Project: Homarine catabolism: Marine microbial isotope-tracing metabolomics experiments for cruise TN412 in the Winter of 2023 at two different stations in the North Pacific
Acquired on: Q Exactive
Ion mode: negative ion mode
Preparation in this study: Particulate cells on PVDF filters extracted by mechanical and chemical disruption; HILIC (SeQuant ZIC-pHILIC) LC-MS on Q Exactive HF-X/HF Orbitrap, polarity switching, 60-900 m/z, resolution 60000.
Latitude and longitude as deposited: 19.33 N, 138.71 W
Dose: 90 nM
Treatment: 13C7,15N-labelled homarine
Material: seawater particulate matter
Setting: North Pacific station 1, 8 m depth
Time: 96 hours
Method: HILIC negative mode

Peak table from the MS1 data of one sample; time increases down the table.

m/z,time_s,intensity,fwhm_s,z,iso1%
103.029,368,5.0e4,36,-,-
129.045,368,4.7e4,20,-,-
192.089,368,4.5e4,5,-,-
140.046,369,8.3e4,16,-,-
166.062,369,7.9e4,24,-,-
164.065,370,6.7e4,56,-,-
129.018,370,5.9e4,10,-,-
325.185,371,4.1e4,9,-,-
120.019,372,1.1e5,25,-,-
170.047,372,5.2e4,23,-,-
61.027,374,7.2e4,6,-,-
71.013,375,4.5e5,31,-,-
217.119,375,5.9e4,16,-,-
160.070,375,5.5e4,27,-,-
91.039,376,6.0e4,20,-,-
184.007,376,5.5e4,19,-,-
115.003,376,4.5e4,79,-,-
61.017,376,1.1e5,8,-,-
178.062,376,6.5e4,78,-,-
257.116,376,5.9e4,22,-,-
215.094,376,5.8e4,27,-,-
148.112,376,5.3e4,13,-,-
224.094,377,9.5e4,22,-,-
218.105,378,9.6e4,17,-,-
223.074,378,6.3e4,29,-,-
176.093,378,5.2e4,12,-,-
154.061,378,4.6e4,9,-,-
172.051,378,4.4e4,23,-,-
283.630,378,4.2e4,23,-,-
173.083,379,3.2e5,83,-,-
202.073,379,1.9e5,36,-,-
184.062,379,1.7e5,23,-,-
193.073,379,9.5e4,15,-,-
241.085,379,6.6e4,48,-,-
141.066,379,6.5e4,24,-,-
217.084,379,5.3e4,7,-,-
148.070,379,5.2e4,21,-,-
187.081,379,5.1e4,23,-,-
215.069,379,4.9e4,25,-,-
171.138,379,4.9e4,5,-,-
